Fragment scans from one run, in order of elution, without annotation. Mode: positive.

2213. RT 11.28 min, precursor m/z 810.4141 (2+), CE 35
308.144 3
456.330 2
665.824 6
666.751 9
679.849 27
680.538 29
681.495 3
722.695 14
723.760 2
727.671 3
728.418 2
736.581 100
737.566 16
788.091 15
789.151 3
792.731 2
793.559 6
801.397 4
802.045 9
994.377 4
1065.455 8
1066.403 3
1164.385 19
1165.472 12
1166.506 3
1221.552 7
1222.481 5

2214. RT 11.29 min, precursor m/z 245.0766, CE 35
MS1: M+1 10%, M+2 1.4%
113.016 100

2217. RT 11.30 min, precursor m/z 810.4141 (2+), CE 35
308.208 2
665.846 5
666.496 11
680.160 49
681.050 14
722.761 13
723.513 3
727.713 2
736.095 3
736.914 100
788.222 14
788.994 4
793.292 3
793.962 3
801.311 3
802.144 52
803.045 8
994.308 4
995.390 3
1065.617 6
1066.499 5
1067.390 3
1164.401 14
1165.501 20
1166.519 6
1221.578 7
1222.560 8
1223.483 3

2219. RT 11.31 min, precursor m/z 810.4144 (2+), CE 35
308.196 3
538.108 2
666.069 13
666.975 3
679.824 27
680.488 26
681.430 4
722.683 11
723.612 3
727.708 3
736.542 100
737.491 18
788.117 12
789.034 3
792.882 3
793.696 5
801.771 12
802.461 3
994.353 5
1065.433 9
1066.403 4
1164.462 21
1165.500 12
1166.453 4
1221.589 8
1222.564 4

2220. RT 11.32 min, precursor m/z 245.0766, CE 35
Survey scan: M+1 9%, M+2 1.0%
113.042 100

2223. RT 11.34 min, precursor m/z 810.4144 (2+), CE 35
308.217 4
456.171 2
538.241 3
555.306 2
665.859 7
666.490 18
672.037 3
679.558 3
680.195 74
680.960 13
681.789 3
722.727 18
723.509 5
728.038 7
736.295 41
736.898 100
737.525 31
780.268 3
787.957 7
788.705 18
793.681 7
794.441 3
802.131 84
803.035 11
994.354 6
995.416 5
1065.488 9
1066.500 10
1067.407 3
1164.490 24
1165.523 24
1166.503 10
1221.500 7
1222.524 11
1223.540 4
1359.512 2

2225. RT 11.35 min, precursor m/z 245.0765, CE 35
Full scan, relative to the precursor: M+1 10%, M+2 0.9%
113.014 100
227.093 2

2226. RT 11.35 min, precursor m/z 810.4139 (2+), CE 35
308.218 3
666.064 12
666.927 2
680.048 52
681.041 12
722.350 8
723.141 8
727.713 4
736.590 100
737.550 20
788.125 16
789.052 3
792.851 3
793.456 3
794.187 3
801.768 15
802.552 2
994.372 4
1065.419 8
1066.418 6
1164.462 22
1165.558 11
1166.463 4
1221.483 7
1222.554 6

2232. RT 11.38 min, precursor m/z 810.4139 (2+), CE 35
308.172 3
456.169 2
665.861 8
666.632 7
680.036 48
681.083 10
722.364 7
722.976 6
723.819 3
727.672 3
728.458 3
736.594 100
737.576 15
788.092 15
789.147 3
793.031 6
793.825 3
801.831 17
994.364 4
995.365 2
1065.473 8
1066.469 4
1164.456 19
1165.468 13
1166.442 4
1221.467 8
1222.554 6
1223.508 2

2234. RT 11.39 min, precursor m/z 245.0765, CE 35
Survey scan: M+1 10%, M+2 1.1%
113.045 100
227.143 3

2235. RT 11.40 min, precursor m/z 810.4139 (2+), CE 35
308.181 3
538.294 2
666.137 15
666.943 3
679.849 26
680.508 42
722.876 16
727.770 3
728.584 2
736.659 100
737.460 22
787.755 5
788.572 15
793.332 3
794.097 4
802.056 56
803.011 5
994.395 4
995.376 3
1065.443 8
1066.417 7
1164.451 16
1165.498 17
1166.521 5
1221.515 8
1222.553 8
1223.539 2
1359.718 2

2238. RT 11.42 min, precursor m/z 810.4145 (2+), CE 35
308.220 6
421.181 3
456.312 5
538.313 3
555.255 3
666.091 27
667.031 7
671.186 3
679.794 49
680.529 56
681.465 9
722.588 20
723.592 8
727.940 8
736.308 100
736.921 88
737.604 35
788.037 34
789.007 9
792.735 4
793.578 12
795.090 3
801.808 26
994.397 7
995.600 5
1065.480 16
1066.511 7
1067.475 3
1136.450 3
1164.526 41
1165.525 23
1166.570 8
1221.467 14
1222.544 10
1223.521 4
1358.637 3

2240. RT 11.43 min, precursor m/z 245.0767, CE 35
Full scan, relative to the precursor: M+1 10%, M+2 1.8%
113.043 100
227.110 3

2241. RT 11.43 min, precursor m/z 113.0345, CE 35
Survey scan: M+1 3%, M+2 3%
66.981 13
69.021 20
69.974 87
71.036 60
83.098 8
85.062 87
95.004 100
97.904 8
100.900 18

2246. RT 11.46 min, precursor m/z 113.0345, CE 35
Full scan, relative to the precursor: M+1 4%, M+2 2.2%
57.088 9
57.992 2
67.068 9
69.037 24
70.083 83
71.074 68
81.086 2
83.069 6
85.083 92
91.906 33
94.993 100
96.096 78
100.858 12

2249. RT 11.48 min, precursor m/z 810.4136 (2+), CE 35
308.304 3
456.299 2
626.287 3
665.866 7
666.612 8
680.131 51
681.133 9
722.723 15
727.627 4
728.419 3
736.579 100
737.523 19
787.875 9
788.489 9
793.098 4
794.057 5
801.767 16
802.463 3
994.287 5
995.281 3
1065.417 9
1066.470 4
1164.473 17
1165.556 13
1166.494 4
1221.593 8
1222.519 4

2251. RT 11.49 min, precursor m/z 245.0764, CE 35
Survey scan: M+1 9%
113.085 100
227.156 3

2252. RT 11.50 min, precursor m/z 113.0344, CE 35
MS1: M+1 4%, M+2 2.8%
67.090 14
70.010 69
71.067 75
80.879 4
83.027 11
85.000 100
85.996 2
91.961 23
95.035 97
96.029 87
97.968 9

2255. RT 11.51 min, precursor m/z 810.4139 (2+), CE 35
308.250 3
439.140 2
456.179 3
555.294 2
666.083 17
666.954 4
679.759 29
680.431 28
681.114 12
722.617 14
723.565 3
727.719 4
736.554 100
737.493 20
787.770 9
788.533 11
793.247 5
794.105 4
801.324 5
801.942 10
994.366 5
995.415 2
1065.426 7
1066.430 4
1164.490 21
1165.498 12
1166.549 4
1221.441 9
1222.532 5
1223.412 2

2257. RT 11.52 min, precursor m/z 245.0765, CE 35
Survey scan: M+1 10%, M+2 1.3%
113.082 100
227.164 2

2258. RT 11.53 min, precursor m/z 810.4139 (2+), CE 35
308.184 4
439.181 2
456.269 3
538.305 2
555.305 3
666.148 18
666.899 3
680.142 69
681.020 16
722.325 7
723.090 17
728.363 3
736.365 46
737.069 100
780.427 2
788.195 16
789.009 4
793.306 3
793.963 6
801.783 36
802.517 40
994.380 5
995.464 4
1065.411 10
1066.505 7
1067.556 2
1164.472 23
1165.510 20
1166.560 6
1221.533 8
1222.569 8
1223.609 3

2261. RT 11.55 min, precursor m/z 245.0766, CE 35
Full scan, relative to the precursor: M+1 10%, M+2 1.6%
113.041 100

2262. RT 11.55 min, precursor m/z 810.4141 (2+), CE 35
308.206 3
666.078 15
679.834 29
680.502 31
681.486 4
722.433 9
723.092 8
728.114 4
736.527 100
737.539 21
787.792 8
788.406 7
789.006 5
793.182 6
794.100 5
801.866 15
994.349 3
995.460 2
1065.498 8
1066.492 4
1164.491 20
1165.524 13
1166.548 3
1221.510 7
1222.529 7
1223.421 3

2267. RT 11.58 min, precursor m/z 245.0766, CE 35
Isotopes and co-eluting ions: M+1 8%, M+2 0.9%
113.046 100

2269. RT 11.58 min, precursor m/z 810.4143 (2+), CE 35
308.253 3
456.241 3
666.072 12
666.992 3
679.876 35
680.550 27
681.412 4
722.628 13
723.637 3
727.681 3
728.418 2
736.558 100
737.539 23
787.844 8
788.531 9
789.685 2
793.137 5
794.035 4
801.742 14
802.583 2
994.413 4
1065.510 9
1066.429 4
1164.439 18
1165.504 13
1166.563 5
1221.443 7
1222.581 6

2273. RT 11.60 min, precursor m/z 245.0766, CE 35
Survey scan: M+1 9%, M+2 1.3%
113.129 100

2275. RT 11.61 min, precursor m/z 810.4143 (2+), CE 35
308.185 4
439.175 3
456.310 4
538.395 3
626.288 3
666.072 21
667.048 4
679.811 48
680.506 51
681.559 5
714.080 2
722.379 14
723.052 10
727.658 7
728.523 3
736.341 100
737.068 95
738.026 7
787.779 18
788.572 14
792.726 3
793.337 10
794.155 5
801.331 7
802.047 22
994.435 9
995.524 4
1065.427 15
1066.435 7
1067.540 3
1164.434 34
1165.587 19
1166.502 6
1221.522 13
1222.573 10
1223.563 3

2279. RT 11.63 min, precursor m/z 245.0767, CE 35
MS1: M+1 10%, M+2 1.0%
113.056 100

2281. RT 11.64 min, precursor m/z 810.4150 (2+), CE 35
308.217 5
439.164 3
456.290 5
538.378 3
609.237 3
666.072 22
667.117 5
679.802 50
680.558 51
681.480 5
722.350 12
723.108 14
727.646 6
728.495 4
736.361 100
737.051 95
737.969 10
780.261 3
787.802 17
788.544 18
793.099 7
794.049 5
801.803 24
802.497 3
994.420 10
995.387 3
1065.426 11
1066.437 7
1067.443 3
1164.369 31
1165.501 23
1166.526 6
1221.517 14
1222.574 10
1358.358 3
1359.605 3

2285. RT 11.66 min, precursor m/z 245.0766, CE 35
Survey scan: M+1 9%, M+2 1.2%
113.150 100

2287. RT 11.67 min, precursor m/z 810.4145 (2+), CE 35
308.159 3
456.241 3
666.018 10
666.892 3
680.063 52
680.976 12
722.569 12
723.552 4
727.699 2
736.619 100
737.564 15
788.088 18
789.048 4
793.180 6
794.011 4
801.761 10
802.418 2
994.476 4
1065.446 7
1066.463 4
1164.510 19
1165.454 13
1166.442 4
1221.448 8
1222.490 5
1223.469 3

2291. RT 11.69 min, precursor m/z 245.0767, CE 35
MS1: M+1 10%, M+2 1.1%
113.153 100

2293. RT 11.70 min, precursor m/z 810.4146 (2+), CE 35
308.219 2
456.140 2
666.101 15
680.075 47
681.211 8
722.626 13
723.618 3
727.688 3
728.289 3
736.561 100
737.527 19
787.877 10
788.568 9
793.156 6
794.061 3
801.794 12
802.616 2
994.432 5
995.400 2
1065.493 8
1066.510 4
1164.434 19
1165.475 10
1166.503 4
1221.448 7
1222.549 6

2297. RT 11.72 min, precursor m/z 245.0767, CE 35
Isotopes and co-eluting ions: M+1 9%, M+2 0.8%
113.066 100
227.084 2

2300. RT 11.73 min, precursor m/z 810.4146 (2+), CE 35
308.158 4
421.243 2
456.228 3
538.271 4
555.279 2
666.071 22
666.967 3
671.595 2
679.822 56
680.455 46
714.063 2
722.385 13
723.169 10
727.665 6
728.471 3
736.361 100
737.026 76
780.232 2
788.079 23
788.953 2
793.154 8
793.949 6
801.820 54
802.602 11
994.471 8
995.509 5
1065.443 16
1066.482 9
1136.632 3
1164.427 36
1165.492 18
1166.552 3
1221.525 16
1222.558 8
1223.568 2

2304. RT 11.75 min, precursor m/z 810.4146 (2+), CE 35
308.249 3
456.207 2
538.290 2
665.856 8
666.589 8
679.761 27
680.634 37
722.593 14
723.693 3
728.041 4
736.589 100
737.574 16
788.078 14
788.851 4
792.773 3
793.609 7
801.781 11
802.603 2
994.375 4
995.511 3
1065.402 9
1066.447 4
1164.488 18
1165.570 11
1166.513 4
1221.548 8
1222.469 5
1223.470 2

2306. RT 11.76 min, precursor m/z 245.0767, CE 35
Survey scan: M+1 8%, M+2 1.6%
112.990 100
199.025 6
217.076 5
227.040 17

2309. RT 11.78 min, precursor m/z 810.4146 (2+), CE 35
308.169 2
456.242 2
665.893 9
666.627 7
680.071 53
681.071 11
722.672 11
723.597 4
727.640 4
728.288 3
736.559 100
737.506 22
788.047 16
789.042 4
793.125 6
794.068 4
801.809 15
994.332 4
995.389 2
1065.497 8
1066.481 4
1164.432 20
1165.469 12
1166.516 4
1221.515 8
1222.556 5
1223.446 2

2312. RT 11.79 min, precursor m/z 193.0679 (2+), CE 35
170.204 100
184.567 4

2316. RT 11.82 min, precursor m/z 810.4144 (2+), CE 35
308.213 5
421.259 3
439.143 2
456.259 3
538.353 3
555.208 2
666.082 25
667.088 4
671.569 2
680.094 88
681.132 16
722.383 14
723.284 13
727.609 6
736.386 100
737.072 92
738.086 6
779.650 2
787.820 13
788.556 18
793.522 11
794.353 3
801.758 22
802.505 4
994.440 7
995.505 3
1065.435 13
1066.497 6
1067.466 3
1164.457 31
1165.502 19
1166.515 7
1221.486 12
1222.490 9
1223.512 3
1358.494 2

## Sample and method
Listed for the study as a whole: Jatropha curcas, blank sample
Instrument: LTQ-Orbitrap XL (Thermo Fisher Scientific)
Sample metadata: organism: Jatropha curcas; tissue: fruit; dev stage: stage 1 (female flower-buds); isolate: KDRI2022_SE15_JC0001
Project: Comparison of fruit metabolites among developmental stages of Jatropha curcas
